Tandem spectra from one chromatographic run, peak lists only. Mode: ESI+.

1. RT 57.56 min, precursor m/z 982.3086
over 40%: 356.073 / 357.155 / 372.397 / 505.304 / 517.257 / 610.343 / 655.599 / 862.614 / 905.011 / 918.959 / 934.866 / 963.833
10 to 40%: 416.003 / 429.031 / 641.923 / 840.679

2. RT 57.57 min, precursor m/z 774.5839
over 40%: 184.035 / 731.552
10 to 40%: 633.575
up to 10%: 237.070 / 390.316 / 414.293 / 481.285 / 651.602 / 732.587

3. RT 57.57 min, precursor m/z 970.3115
over 40%: 357.144 / 373.221 / 429.167 / 430.240 / 431.122 / 433.148 / 893.124
10 to 40%: 251.020 / 340.942 / 342.077 / 343.283 / 355.063 / 356.134 / 358.250 / 359.085 / 372.160 / 432.241 / 446.168 / 448.223 / 449.197 / 503.310 / 505.298 / 506.120 / 507.188 / 566.011 / 654.600 / 667.461 / 743.732 / 784.486 / 786.662 / 808.806 / 891.755 / 906.488 / 907.465 / 910.726 / 951.977

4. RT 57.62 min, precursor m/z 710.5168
over 40%: 496.269 / 497.272 / 552.331 / 553.334 / 609.397
10 to 40%: 266.284 / 292.300 / 495.265 / 608.393
up to 10%: 184.073 / 294.314 / 440.205 / 441.209 / 551.328 / 665.459

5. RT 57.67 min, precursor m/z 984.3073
over 40%: 505.560 / 861.364 / 967.030
10 to 40%: 223.126 / 266.958 / 281.161 / 282.272 / 283.206 / 361.134 / 378.085 / 383.079 / 465.347 / 477.146 / 531.548 / 551.538 / 563.299 / 615.646 / 657.387 / 672.438 / 697.121 / 743.293 / 754.776 / 787.892 / 796.769 / 810.292 / 822.806 / 833.956 / 835.018 / 851.771 / 871.156 / 883.890 / 915.685 / 923.329 / 924.940 / 951.776
up to 10%: 847.145

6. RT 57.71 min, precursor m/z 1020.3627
over 40%: 671.274 / 756.665 / 833.005 / 898.555 / 925.072 / 985.910 / 1002.845
10 to 40%: 291.092 / 338.667 / 341.406 / 355.005 / 587.647 / 600.540 / 660.519 / 674.931 / 683.686 / 694.844 / 718.073 / 737.681 / 787.630 / 806.117 / 835.543 / 837.743 / 854.796 / 870.771 / 886.030 / 902.816 / 931.034 / 938.967 / 956.895 / 958.012 / 960.773 / 984.078 / 988.918 / 1001.926 / 1003.950

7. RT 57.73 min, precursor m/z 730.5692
over 40%: 589.579
10 to 40%: 365.268 / 366.277 / 390.273 / 391.269 / 392.275 / 393.295 / 712.572
up to 10%: 183.999 / 337.235 / 338.240 / 339.270 / 340.285 / 341.284 / 364.256 / 367.274 / 394.296 / 590.357 / 681.193

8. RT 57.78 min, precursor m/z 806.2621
over 40%: 237.079
10 to 40%: 184.073 / 238.080 / 239.076
up to 10%: 163.060 / 223.064 / 311.098 / 312.099 / 313.095

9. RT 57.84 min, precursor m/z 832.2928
over 40%: 773.537
10 to 40%: 649.529 / 755.179 / 772.544
up to 10%: 184.029 / 237.003 / 355.071 / 533.178 / 647.625 / 691.600 / 771.679 / 796.483 / 814.779

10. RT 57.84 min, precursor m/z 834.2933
over 40%: 184.073
10 to 40%: 146.982 / 651.530
up to 10%: 124.999 / 355.068 / 629.550 / 649.510 / 650.517 / 775.519

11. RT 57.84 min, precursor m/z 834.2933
over 40%: 775.609
10 to 40%: 184.043 / 651.552 / 757.357 / 774.596
up to 10%: 341.086 / 355.118 / 371.157 / 429.235 / 445.249 / 462.478 / 649.651 / 650.792 / 773.548 / 776.448 / 791.594

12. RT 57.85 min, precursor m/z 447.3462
over 40%: 141.104 / 289.143
10 to 40%: 99.098 / 307.220
up to 10%: 148.987 / 287.870 / 431.205

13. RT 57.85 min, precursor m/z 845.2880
over 40%: 705.653 / 787.736
10 to 40%: 184.102 / 786.684 / 827.804 / 828.820
up to 10%: 265.326 / 281.120 / 333.356 / 396.287 / 403.455 / 451.842 / 507.524 / 547.291 / 548.349 / 564.534 / 568.365 / 630.532 / 660.643 / 661.699 / 662.774 / 678.698 / 686.260 / 700.880 / 704.730 / 745.859 / 757.951 / 761.522 / 784.792 / 797.934 / 801.938 / 802.753 / 803.464 / 810.524 / 814.422 / 829.624

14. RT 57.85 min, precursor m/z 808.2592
over 40%: 237.079 / 238.079 / 239.076
10 to 40%: 146.982 / 184.073 / 240.077 / 625.516
up to 10%: 163.060 / 241.072 / 311.098 / 312.100 / 313.095 / 603.531 / 749.515

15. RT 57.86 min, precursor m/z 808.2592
over 40%: 759.261
10 to 40%: 749.598 / 758.533
up to 10%: 237.052 / 238.033 / 239.049 / 625.578 / 757.538 / 760.080

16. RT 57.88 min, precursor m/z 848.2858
over 40%: 184.027 / 771.314 / 788.552
10 to 40%: 237.193 / 503.244 / 706.788 / 707.722 / 789.582 / 799.328 / 829.967 / 830.811 / 831.594
up to 10%: 281.090 / 355.099 / 429.243 / 443.334 / 478.492 / 517.233 / 538.486 / 564.300 / 566.427 / 591.365 / 605.767 / 645.805 / 662.075 / 664.662 / 665.663 / 725.342 / 726.930 / 757.095 / 761.485 / 787.285 / 792.522 / 802.677 / 812.754 / 840.237

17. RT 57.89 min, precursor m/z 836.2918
over 40%: 183.961 / 651.576 / 776.588
10 to 40%: 652.522 / 777.589
up to 10%: 184.914 / 354.968 / 357.153 / 445.174 / 447.163 / 462.382 / 524.466 / 650.594 / 653.600 / 759.240 / 775.626 / 778.403 / 792.516

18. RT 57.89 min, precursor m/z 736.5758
over 40%: 184.073
10 to 40%: 185.077 / 186.077
up to 10%: 125.000

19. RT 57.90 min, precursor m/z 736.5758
over 40%: 184.002
10 to 40%: 185.028 / 185.994

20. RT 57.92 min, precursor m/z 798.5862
over 40%: 184.007 / 657.645 / 755.553
10 to 40%: 185.022 / 656.730 / 675.599 / 738.601 / 739.573
up to 10%: 186.027 / 414.298 / 487.291 / 505.261 / 614.635 / 655.636 / 699.635 / 737.723 / 756.741 / 779.742 / 780.676

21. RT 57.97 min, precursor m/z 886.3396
over 40%: 826.675 / 827.689 / 868.843
10 to 40%: 700.793 / 701.638 / 703.743 / 758.692 / 809.463 / 825.589 / 828.787 / 850.643 / 868.101
up to 10%: 184.111 / 301.278 / 432.503 / 464.330 / 546.488 / 572.428 / 602.256 / 626.540 / 628.603 / 667.362 / 674.701 / 685.791 / 698.620 / 723.761 / 729.178 / 731.363 / 740.636 / 754.904 / 786.602 / 799.653 / 804.632 / 810.841 / 811.706 / 869.778

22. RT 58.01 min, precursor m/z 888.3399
over 40%: 183.979 / 870.805
10 to 40%: 576.550 / 604.381 / 703.733 / 767.714 / 801.709 / 825.832 / 828.218 / 828.934 / 869.823
up to 10%: 262.088 / 277.072 / 353.125 / 354.031 / 607.520 / 628.628 / 632.549 / 653.530 / 655.361 / 669.716 / 681.735 / 689.660 / 704.686 / 720.894 / 747.786 / 774.802 / 782.702 / 786.518 / 802.901 / 829.643 / 841.049 / 843.041 / 844.085 / 851.851 / 871.661

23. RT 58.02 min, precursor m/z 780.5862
over 40%: 639.612
10 to 40%: 392.317 / 393.300
up to 10%: 387.317 / 388.315 / 389.327 / 390.315 / 391.292 / 394.312 / 640.604 / 721.504 / 762.629

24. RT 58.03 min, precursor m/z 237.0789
over 40%: 237.079
10 to 40%: 116.968 / 195.036
up to 10%: 134.979 / 152.989 / 207.032 / 207.069 / 223.064

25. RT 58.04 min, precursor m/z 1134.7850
over 40%: 1116.845
10 to 40%: 630.684 / 972.791
up to 10%: 612.715 / 648.716 / 687.594 / 768.125 / 792.891 / 846.167 / 860.713 / 954.870 / 958.626 / 969.906 / 971.179 / 972.035 / 1053.826 / 1059.175 / 1076.931 / 1082.173 / 1117.886

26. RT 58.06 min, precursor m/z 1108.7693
over 40%: 1090.778
10 to 40%: 604.709 / 946.844
up to 10%: 606.775 / 622.734 / 766.855 / 784.833 / 830.672 / 928.805 / 1044.046 / 1049.068 / 1058.815 / 1073.896 / 1091.627

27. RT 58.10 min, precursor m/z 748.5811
over 40%: 183.991 / 607.544
10 to 40%: 364.225 / 606.599
up to 10%: 185.010 / 385.236 / 605.590 / 608.263 / 730.540

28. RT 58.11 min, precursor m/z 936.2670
over 40%: 281.021 / 355.079 / 371.166 / 429.181 / 445.254 / 876.600 / 877.742 / 918.657
10 to 40%: 265.017 / 325.080 / 341.133 / 358.756 / 492.335 / 503.210 / 506.382 / 519.011 / 615.480 / 633.395 / 639.836 / 652.534 / 653.670 / 662.550 / 663.508 / 773.854 / 804.851 / 813.530 / 815.640 / 832.810 / 899.832 / 917.970
up to 10%: 250.896 / 579.337 / 610.385 / 759.382 / 823.766 / 871.849

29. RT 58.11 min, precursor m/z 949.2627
over 40%: 930.842 / 931.860
10 to 40%: 435.177 / 502.489 / 560.528 / 607.546 / 628.785 / 685.634 / 686.582 / 784.883 / 793.871 / 798.555 / 828.632 / 885.946 / 889.045 / 894.058 / 917.588 / 919.872 / 932.824
up to 10%: 374.166 / 392.344 / 444.089 / 542.782 / 637.518 / 716.038 / 732.146 / 747.952 / 824.851 / 826.031 / 848.786 / 861.787 / 867.959 / 889.735 / 902.270 / 913.340 / 918.875

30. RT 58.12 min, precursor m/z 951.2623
over 40%: 661.672 / 714.136 / 787.827 / 891.651 / 907.039 / 933.009 / 933.981
10 to 40%: 297.187 / 344.026 / 361.272 / 446.269 / 506.828 / 541.350 / 581.249 / 587.678 / 594.259 / 600.603 / 624.259 / 668.961 / 678.618 / 680.529 / 685.927 / 703.715 / 707.884 / 739.732 / 772.070 / 835.769 / 846.376 / 870.500 / 893.248
up to 10%: 319.148 / 392.476 / 488.488 / 782.551 / 802.121 / 841.016

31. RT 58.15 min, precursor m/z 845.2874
over 40%: 785.648 / 786.585
10 to 40%: 703.695 / 704.578 / 801.622 / 802.694 / 826.969 / 827.710
up to 10%: 184.153 / 489.377 / 596.280 / 606.541 / 660.727 / 661.578 / 674.672 / 679.944 / 761.740 / 784.643 / 828.740 / 829.462

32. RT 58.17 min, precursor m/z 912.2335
over 40%: 280.997 / 282.995 / 342.960 / 355.022 / 356.071 / 357.039 / 371.102 / 372.083 / 373.087 / 374.138 / 430.070 / 431.058 / 445.186 / 446.139 / 447.143 / 448.156 / 449.078
10 to 40%: 266.990 / 268.909 / 281.933 / 284.013 / 341.072 / 341.957 / 358.089 / 359.082 / 375.111 / 429.025 / 432.055 / 433.135 / 505.140 / 507.173 / 520.157 / 521.249 / 522.136 / 523.162 / 894.069

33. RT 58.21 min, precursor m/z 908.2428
over 40%: 285.009 / 355.070 / 359.028
10 to 40%: 149.045 / 223.063 / 281.051 / 299.062 / 341.018
up to 10%: 167.055 / 225.043 / 266.999 / 268.977 / 305.980 / 339.038 / 344.976 / 371.101 / 415.036 / 429.089

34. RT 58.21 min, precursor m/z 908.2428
over 40%: 281.001 / 340.981 / 355.045 / 371.074 / 429.072 / 445.105
10 to 40%: 266.975 / 503.073 / 519.088 / 521.034
up to 10%: 206.966 / 222.982 / 248.949 / 250.950 / 264.996 / 297.037 / 298.992 / 324.951 / 355.713 / 415.107 / 444.442 / 446.943 / 593.116

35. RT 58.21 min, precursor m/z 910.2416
over 40%: 285.009 / 355.069 / 356.070 / 357.067 / 359.028
10 to 40%: 149.044 / 223.063 / 225.043 / 281.051 / 282.051 / 283.019 / 283.047 / 286.009 / 287.006 / 299.061 / 300.062 / 301.059 / 341.017 / 342.017 / 343.015 / 360.028 / 361.025
up to 10%: 167.055 / 184.073 / 224.064 / 226.045 / 227.040 / 266.999 / 268.994 / 305.980 / 371.099 / 415.039 / 417.032 / 429.088 / 430.089 / 431.085

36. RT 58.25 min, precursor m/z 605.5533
over 40%: 265.228
10 to 40%: 247.215 / 267.237 / 321.294 / 531.573 / 587.601
up to 10%: 135.061 / 137.049 / 149.041 / 151.085 / 153.034 / 163.101 / 165.135 / 167.064 / 177.205 / 179.116 / 193.118 / 249.214 / 264.269 / 265.911 / 293.324 / 303.332 / 323.267 / 325.402 / 549.482 / 586.660

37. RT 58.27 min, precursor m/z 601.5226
over 40%: 527.501 / 545.517 / 583.581 / 601.531
10 to 40%: 245.173 / 262.250 / 263.216 / 264.267 / 265.232 / 319.244 / 337.257 / 339.275 / 509.501 / 582.607
up to 10%: 135.049 / 149.041 / 163.109 / 175.091 / 247.194 / 277.196 / 301.265 / 321.310 / 335.259 / 419.393 / 433.400 / 447.427 / 475.392 / 489.433 / 491.439 / 503.443 / 505.537 / 517.426 / 519.516 / 565.552 / 570.673 / 571.605

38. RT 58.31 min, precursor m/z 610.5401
over 40%: 355.069
10 to 40%: 221.084 / 281.051 / 285.009 / 299.061
up to 10%: 149.045 / 239.095 / 283.263 / 400.983 / 415.036 / 418.995 / 489.054

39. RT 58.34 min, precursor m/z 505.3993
over 40%: 487.437
10 to 40%: 281.120 / 283.063 / 416.925 / 445.423 / 447.363 / 459.522 / 460.245 / 469.438 / 488.360 / 489.087
up to 10%: 123.013 / 184.098 / 193.181 / 221.107 / 253.209 / 282.149 / 284.066 / 309.318 / 321.393 / 343.043 / 352.227 / 375.369 / 391.293 / 407.265 / 415.053 / 421.477 / 424.276 / 446.319 / 448.353 / 449.334 / 454.365 / 461.391 / 477.281 / 486.432 / 497.460

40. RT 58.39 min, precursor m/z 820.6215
over 40%: 183.965 / 679.584 / 760.567 / 776.563
10 to 40%: 678.600 / 761.555 / 777.553
up to 10%: 184.792 / 635.633 / 677.565 / 696.636 / 757.794 / 759.617 / 775.769 / 802.677 / 820.614

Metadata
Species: Mus musculus
Mass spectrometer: LTQ Orbitrap Velos Pro
Method: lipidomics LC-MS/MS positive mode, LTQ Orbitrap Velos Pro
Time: 4 days
Material: lung
Dataset: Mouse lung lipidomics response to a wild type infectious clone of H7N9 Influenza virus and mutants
